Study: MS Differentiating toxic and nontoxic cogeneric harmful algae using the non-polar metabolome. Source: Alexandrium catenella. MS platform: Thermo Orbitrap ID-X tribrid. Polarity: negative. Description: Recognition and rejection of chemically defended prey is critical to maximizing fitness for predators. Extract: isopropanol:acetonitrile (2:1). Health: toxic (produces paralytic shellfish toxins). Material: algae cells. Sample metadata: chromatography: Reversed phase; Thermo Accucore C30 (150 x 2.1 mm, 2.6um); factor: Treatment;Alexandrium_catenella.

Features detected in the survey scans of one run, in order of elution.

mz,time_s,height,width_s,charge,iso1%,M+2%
969.508,237,1.8e5,6,-,-,-
861.517,237,1.6e5,6,1,63,-
756.563,237,1.5e5,4,-,-,-
1013.514,237,1.3e5,5,1,78,-
862.627,237,1.1e5,4,-,-,-
687.472,237,5.5e5,5,1,51,32
811.478,237,5.0e5,4,1,48,-
851.508,237,2.8e5,3,1,51,29
1043.561,237,2.7e5,5,1,84,-
788.545,237,2.4e5,5,1,69,-
929.525,237,2.0e5,3,1,76,-
671.510,237,1.7e5,4,-,-,-
714.491,237,1.3e5,4,-,-,-
586.424,237,1.0e5,3,-,-,-
1366.980,237,9.6e4,60,-,-,-
1123.664,238,4.2e5,4,1,62,22
644.489,238,2.2e5,4,1,50,-
1780.145,238,1.5e5,3,1,136,87
915.457,238,1.5e5,3,1,66,-
597.452,238,1.4e5,4,-,-,-
1632.070,238,3.4e5,3,1,152,60
996.657,238,3.2e5,6,1,64,28
1077.599,238,1.9e5,4,1,46,-
231.932,238,1.6e5,6,-,-,-
1107.318,238,1.4e5,4,-,-,-
173.436,238,1.3e5,3,-,-,-
964.607,238,1.2e5,16,-,-,-
999.582,238,1.1e5,4,-,-,-
1239.972,239,3.5e5,3,1,80,-
933.575,239,2.9e5,5,1,62,-
669.450,239,1.7e5,11,1,56,-
864.546,239,1.6e5,4,-,-,-
1592.075,239,1.4e5,2,1,79,-
772.513,239,1.3e5,5,1,65,-
1567.092,239,1.1e5,3,1,90,-
951.550,239,9.7e4,4,1,62,-
951.507,239,9.6e4,5,1,82,-
750.552,239,9.5e4,5,-,-,-
811.514,239,2.5e5,4,1,54,46
697.526,239,1.8e5,4,1,47,-
786.529,239,1.7e5,4,1,44,-
981.487,239,1.4e5,3,1,65,-
883.848,240,5.3e5,4,1,62,31
784.574,240,1.9e5,3,1,50,-
156.981,240,8.9e4,4,-,-,-
712.492,241,3.3e5,4,1,49,-
486.428,241,3.3e5,6,1,29,-
889.530,241,2.9e5,4,1,56,-
159.975,241,2.1e5,6,-,-,-
886.849,241,1.5e5,3,-,-,-
1035.627,241,1.4e5,5,1,86,-
1410.962,241,1.4e5,3,-,-,-
769.547,241,1.3e5,5,1,67,-
911.482,241,1.3e5,5,1,90,-
933.539,241,1.2e5,10,-,-,-
209.004,241,9.0e4,18,-,-,-
949.570,241,1.3e5,5,1,86,-
250.995,241,1.2e5,13,-,-,-
829.547,241,1.1e5,5,-,-,-
1409.959,241,9.1e4,4,-,-,-
917.544,242,2.8e5,3,1,57,-
1025.254,242,4.1e5,4,1,81,68
912.582,242,2.3e5,8,-,-,-
850.569,242,2.0e5,3,1,54,-
889.577,243,1.9e5,4,1,56,-
963.603,243,1.4e5,19,-,-,-
875.562,243,1.4e5,4,-,-,-
896.626,243,1.2e5,5,1,66,-
761.498,243,1.2e5,3,-,-,-
1173.762,243,1.1e5,3,1,94,-
914.598,243,1.0e5,4,-,-,-
765.484,243,3.6e5,3,-,-,-
816.563,243,3.3e5,2,1,56,-
811.464,243,3.0e5,2,-,-,-
561.419,243,1.2e5,4,-,-,-
602.479,243,1.0e5,6,-,-,-
988.710,244,1.4e5,3,-,-,-
351.008,244,1.2e5,10,-,-,-
369.035,244,9.2e4,25,-,-,-
173.436,244,9.2e4,2,-,-,-
1221.783,244,2.4e5,3,1,70,46
797.516,244,2.1e5,5,-,-,-
797.598,244,1.5e5,5,-,-,-
1176.779,244,1.2e5,4,-,-,-
734.498,244,1.2e5,6,-,-,-
904.571,245,1.5e5,2,-,-,-
1610.018,245,1.3e5,4,1,104,-
1603.097,245,9.4e4,8,-,-,-
701.480,245,9.0e4,4,-,-,-
623.464,246,2.9e5,3,-,-,-
162.839,246,9.3e4,4,-,-,-
1588.036,246,4.9e5,4,1,85,44
882.559,246,2.9e5,4,1,62,-
796.594,246,2.5e5,4,-,-,-
1593.111,246,2.3e5,4,1,87,58
201.802,246,1.6e5,4,-,-,-
1013.514,246,1.6e5,3,1,51,-
655.473,246,9.0e4,3,-,-,-
674.476,247,5.6e5,5,1,47,-
689.488,247,4.9e5,5,1,42,28
